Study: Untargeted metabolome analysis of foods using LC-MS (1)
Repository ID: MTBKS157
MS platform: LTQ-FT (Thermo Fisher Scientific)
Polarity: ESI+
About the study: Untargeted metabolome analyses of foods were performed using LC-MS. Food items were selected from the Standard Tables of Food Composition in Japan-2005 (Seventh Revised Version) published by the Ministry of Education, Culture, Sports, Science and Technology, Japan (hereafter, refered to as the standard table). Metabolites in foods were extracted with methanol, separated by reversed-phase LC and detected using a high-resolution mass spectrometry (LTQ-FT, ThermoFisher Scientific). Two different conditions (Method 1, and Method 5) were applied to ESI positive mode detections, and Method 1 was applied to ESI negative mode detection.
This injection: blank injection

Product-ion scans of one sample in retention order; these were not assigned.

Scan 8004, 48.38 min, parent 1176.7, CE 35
Very strong [50-100%] | 1055.3,782.9
Strong [20-50%] | 458.7

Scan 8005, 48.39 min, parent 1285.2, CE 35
Very strong [50-100%] | 1266.6,1178.5,641.2

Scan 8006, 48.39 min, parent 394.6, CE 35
Very strong [50-100%] | 377.1,370.6,306.1
Strong [20-50%] | 362.4,358.2,341.0,294.2,249.4,159.0

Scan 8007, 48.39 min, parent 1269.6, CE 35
Very strong [50-100%] | 1106.3,568.2
Strong [20-50%] | 840.6

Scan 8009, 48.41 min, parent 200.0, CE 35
Very strong [50-100%] | 158.9
Medium [5-20%] | 112.2
Weak [0-5%] | 163.1

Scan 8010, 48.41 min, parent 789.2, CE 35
Very strong [50-100%] | 760.9

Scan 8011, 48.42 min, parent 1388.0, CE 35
Very strong [50-100%] | 1274.2,811.1

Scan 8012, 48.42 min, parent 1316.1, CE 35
Very strong [50-100%] | 531.3

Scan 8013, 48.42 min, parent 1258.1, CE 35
Very strong [50-100%] | 1095.6,790.1
Strong [20-50%] | 696.9,609.4

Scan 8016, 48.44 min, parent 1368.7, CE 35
Very strong [50-100%] | 1328.1

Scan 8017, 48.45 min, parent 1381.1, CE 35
Very strong [50-100%] | 858.9,691.5
Strong [20-50%] | 736.9
Medium [5-20%] | 1182.7

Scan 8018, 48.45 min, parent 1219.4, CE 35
Very strong [50-100%] | 720.5

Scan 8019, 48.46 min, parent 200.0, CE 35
Very strong [50-100%] | 158.9
Medium [5-20%] | 182.0
Weak [0-5%] | 121.3,101.1

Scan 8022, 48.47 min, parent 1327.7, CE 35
Very strong [50-100%] | 689.3
Strong [20-50%] | 508.6

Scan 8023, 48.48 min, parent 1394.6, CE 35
Very strong [50-100%] | 911.7
Strong [20-50%] | 479.0

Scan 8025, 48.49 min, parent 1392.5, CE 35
Very strong [50-100%] | 718.8,551.3,464.6

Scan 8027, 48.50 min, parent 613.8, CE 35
Very strong [50-100%] | 604.0,595.6,416.0

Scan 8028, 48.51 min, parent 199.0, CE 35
Very strong [50-100%] | 181.1,157.9,96.9
Strong [20-50%] | 111.2
Medium [5-20%] | 180.3,164.2,142.1,122.1,121.1,115.2,112.1,100.0,96.2,94.9,94.0,91.0,86.0,82.1

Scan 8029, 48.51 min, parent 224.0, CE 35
Very strong [50-100%] | 182.9
Strong [20-50%] | 207.1
Medium [5-20%] | 201.1,186.5,168.1
Weak [0-5%] | 202.9

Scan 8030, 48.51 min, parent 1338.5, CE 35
Very strong [50-100%] | 1322.3
Strong [20-50%] | 1046.8
Medium [5-20%] | 1283.6,683.1

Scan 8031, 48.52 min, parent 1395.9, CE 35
Very strong [50-100%] | 1143.9,724.1,659.8
Strong [20-50%] | 547.5,496.6
Medium [5-20%] | 453.4

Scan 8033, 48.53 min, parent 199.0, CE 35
Very strong [50-100%] | 157.8
Strong [20-50%] | 181.2,83.7,82.9
Medium [5-20%] | 190.0,163.4,137.9,114.0,70.0,67.0

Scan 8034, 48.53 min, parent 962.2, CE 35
Very strong [50-100%] | 256.2
Strong [20-50%] | 750.4

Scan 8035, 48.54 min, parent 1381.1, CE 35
Very strong [50-100%] | 1185.5,630.2

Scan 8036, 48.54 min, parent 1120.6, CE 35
Very strong [50-100%] | 560.4
Strong [20-50%] | 1062.0

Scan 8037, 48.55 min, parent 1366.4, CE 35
Very strong [50-100%] | 1319.4,633.2
Strong [20-50%] | 1330.6
Medium [5-20%] | 653.9

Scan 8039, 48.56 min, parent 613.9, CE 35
Very strong [50-100%] | 567.8
Medium [5-20%] | 590.6

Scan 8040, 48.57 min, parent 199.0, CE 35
Very strong [50-100%] | 181.0,158.0
Strong [20-50%] | 183.1,152.9,108.0,96.8,83.0
Medium [5-20%] | 163.2,155.1,135.2,124.8,121.3,99.8,93.1,83.6

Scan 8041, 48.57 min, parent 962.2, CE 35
Very strong [50-100%] | 905.7,880.9,695.6
Strong [20-50%] | 898.5,872.6,794.5,764.0,457.5

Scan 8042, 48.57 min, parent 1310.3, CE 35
Very strong [50-100%] | 1262.4,841.5
Medium [5-20%] | 420.6

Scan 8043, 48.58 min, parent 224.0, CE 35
Very strong [50-100%] | 182.9
Strong [20-50%] | 207.1
Medium [5-20%] | 223.8,193.1
Weak [0-5%] | 204.1

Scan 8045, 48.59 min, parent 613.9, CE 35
Very strong [50-100%] | 407.1

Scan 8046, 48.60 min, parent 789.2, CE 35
Very strong [50-100%] | 772.2,770.7,712.7,603.5
Strong [20-50%] | 742.7,632.1,454.2
Medium [5-20%] | 214.6

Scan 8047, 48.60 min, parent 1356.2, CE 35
Very strong [50-100%] | 1337.7,1119.1,830.9

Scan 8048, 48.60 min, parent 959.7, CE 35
Very strong [50-100%] | 941.1,456.5,443.8

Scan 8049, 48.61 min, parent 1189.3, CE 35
Very strong [50-100%] | 1189.4

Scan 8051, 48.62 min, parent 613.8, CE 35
Very strong [50-100%] | 595.4,590.4
Strong [20-50%] | 568.1,385.5,323.8
Medium [5-20%] | 586.9

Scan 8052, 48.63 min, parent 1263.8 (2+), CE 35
Very strong [50-100%] | 1999.7,1972.0
Strong [20-50%] | 1998.8,1995.7,1982.9,1963.0
Medium [5-20%] | 1997.6,1994.2,1992.2,1987.6,1986.3,1984.3,1978.7,1969.4,1945.8,1932.3,1930.1,1910.9

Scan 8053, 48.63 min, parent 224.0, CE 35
Very strong [50-100%] | 207.1,182.9
Strong [20-50%] | 200.7
Medium [5-20%] | 206.1,193.1,168.2,50.7
Weak [0-5%] | 125.9

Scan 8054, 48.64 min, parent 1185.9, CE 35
Very strong [50-100%] | 629.6

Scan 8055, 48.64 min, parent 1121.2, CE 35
Very strong [50-100%] | 864.5,666.1

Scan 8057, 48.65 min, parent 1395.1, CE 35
Very strong [50-100%] | 641.3

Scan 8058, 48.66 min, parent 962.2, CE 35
Very strong [50-100%] | 811.1
Strong [20-50%] | 891.1

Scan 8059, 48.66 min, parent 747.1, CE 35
Very strong [50-100%] | 719.4,708.3

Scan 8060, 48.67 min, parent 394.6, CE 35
Very strong [50-100%] | 337.0,293.4,274.9,195.1
Strong [20-50%] | 345.2,153.0

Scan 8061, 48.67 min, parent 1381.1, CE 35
Very strong [50-100%] | 1350.1
Strong [20-50%] | 973.9
Medium [5-20%] | 1093.8

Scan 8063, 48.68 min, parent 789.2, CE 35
Very strong [50-100%] | 770.8
Strong [20-50%] | 604.3,254.9

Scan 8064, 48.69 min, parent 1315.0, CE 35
Very strong [50-100%] | 1237.2,1091.7,668.6
Strong [20-50%] | 992.1

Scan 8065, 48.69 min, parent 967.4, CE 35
Very strong [50-100%] | 881.8
Strong [20-50%] | 672.5
Medium [5-20%] | 346.3

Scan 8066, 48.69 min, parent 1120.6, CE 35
Very strong [50-100%] | 890.2,349.1
Strong [20-50%] | 371.2

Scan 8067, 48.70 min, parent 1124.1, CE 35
Very strong [50-100%] | 987.3
Strong [20-50%] | 756.0

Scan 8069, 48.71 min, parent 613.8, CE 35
Very strong [50-100%] | 600.4,593.0,257.3
Strong [20-50%] | 595.6,427.6

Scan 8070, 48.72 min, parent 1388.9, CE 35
Very strong [50-100%] | 1360.7,1337.1,428.9
Strong [20-50%] | 378.0

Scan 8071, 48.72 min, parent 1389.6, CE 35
Very strong [50-100%] | 1352.0,993.2,933.0,498.8
Strong [20-50%] | 798.8

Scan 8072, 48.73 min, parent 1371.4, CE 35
Very strong [50-100%] | 803.4
Strong [20-50%] | 1030.1

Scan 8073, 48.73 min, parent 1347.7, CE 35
Very strong [50-100%] | 1283.7,1140.7

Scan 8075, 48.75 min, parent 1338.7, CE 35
Very strong [50-100%] | 1227.8
Strong [20-50%] | 1334.8,1194.6

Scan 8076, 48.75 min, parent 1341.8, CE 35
Very strong [50-100%] | 456.4
Strong [20-50%] | 1201.3
Medium [5-20%] | 1326.6,1285.4,1228.3,729.2

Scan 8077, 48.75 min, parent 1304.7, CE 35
Very strong [50-100%] | 777.0,554.6,424.4

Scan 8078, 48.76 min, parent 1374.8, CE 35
Very strong [50-100%] | 1235.0
Strong [20-50%] | 1170.0,1096.7,1086.4,1005.6

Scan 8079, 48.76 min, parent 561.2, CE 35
Very strong [50-100%] | 550.4,525.6,519.0
Strong [20-50%] | 403.5,146.2

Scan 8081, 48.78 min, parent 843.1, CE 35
Very strong [50-100%] | 697.2,415.3

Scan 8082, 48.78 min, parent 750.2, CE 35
Very strong [50-100%] | 318.4
Strong [20-50%] | 714.5

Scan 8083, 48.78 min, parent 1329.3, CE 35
Very strong [50-100%] | 943.5
Strong [20-50%] | 489.1

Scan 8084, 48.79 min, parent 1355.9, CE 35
Very strong [50-100%] | 1102.5
Strong [20-50%] | 831.9

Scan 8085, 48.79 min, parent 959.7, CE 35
Very strong [50-100%] | 597.0

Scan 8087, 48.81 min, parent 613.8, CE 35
Very strong [50-100%] | 511.5

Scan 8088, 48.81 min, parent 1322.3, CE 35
Very strong [50-100%] | 1090.3,920.9,766.3,523.6
Medium [5-20%] | 979.3

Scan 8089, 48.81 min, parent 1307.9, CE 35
Very strong [50-100%] | 467.3
Strong [20-50%] | 391.6
Medium [5-20%] | 885.6

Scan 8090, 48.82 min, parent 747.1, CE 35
Very strong [50-100%] | 700.3
Strong [20-50%] | 728.5,705.7,274.3

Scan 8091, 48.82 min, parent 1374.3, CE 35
Very strong [50-100%] | 879.8
Strong [20-50%] | 1219.5,716.2,505.2

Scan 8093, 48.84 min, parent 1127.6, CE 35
Very strong [50-100%] | 608.0

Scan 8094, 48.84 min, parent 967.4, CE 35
Very strong [50-100%] | 795.5

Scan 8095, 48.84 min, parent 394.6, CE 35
Very strong [50-100%] | 385.4,349.2
Strong [20-50%] | 367.5
Medium [5-20%] | 249.4
